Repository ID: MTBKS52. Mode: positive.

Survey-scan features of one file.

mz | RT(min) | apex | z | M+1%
100.019 | 11.55 | 1.1e1 | - | -
527.216 | 11.56 | 2.2e1 | - | -
334.235 | 11.56 | 9.1e0 | - | -
469.206 | 11.57 | 2.6e1 | - | -
533.330 | 11.57 | 6.9e0 | - | -
184.989 | 11.58 | 2.9e1 | - | -
633.136 | 11.58 | 8.1e0 | - | -
115.972 | 11.59 | 1.7e1 | - | -
204.137 | 11.59 | 9.1e0 | - | -
412.190 | 11.59 | 1.9e1 | - | -
101.075 | 11.60 | 1.1e1 | - | -
144.996 | 11.60 | 8.9e0 | - | -
112.524 | 11.61 | 1.8e1 | - | -
241.878 | 11.62 | 1.2e1 | - | -
143.964 | 11.63 | 2.7e1 | - | -
619.249 | 11.63 | 1.7e1 | - | -
113.969 | 11.64 | 3.9e1 | - | -
635.153 | 11.64 | 2.0e1 | - | -
313.893 | 11.64 | 9.1e0 | - | -
142.995 | 11.64 | 1.1e1 | - | -
579.242 | 11.65 | 5.6e1 | - | -
184.985 | 11.65 | 3.0e1 | 1 | 20
128.955 | 11.65 | 2.1e1 | - | -
337.264 | 11.68 | 5.1e1 | - | -
159.967 | 11.69 | 8.6e0 | - | -
241.883 | 11.70 | 1.7e1 | - | -
101.080 | 11.70 | 1.2e1 | - | -
111.979 | 11.70 | 1.1e1 | - | -
100.014 | 11.70 | 8.3e0 | - | -
101.509 | 11.70 | 7.8e0 | - | -
111.528 | 11.71 | 2.5e1 | - | -
130.969 | 11.71 | 2.0e1 | - | -
165.992 | 11.72 | 1.1e1 | - | -
158.003 | 11.74 | 2.5e1 | - | -
115.970 | 11.74 | 2.1e1 | - | -
165.977 | 11.74 | 6.1e0 | - | -
338.267 | 11.75 | 1.8e1 | - | -
126.970 | 11.75 | 7.1e0 | - | -
337.259 | 11.76 | 5.8e1 | - | -
186.956 | 11.76 | 2.4e1 | - | -
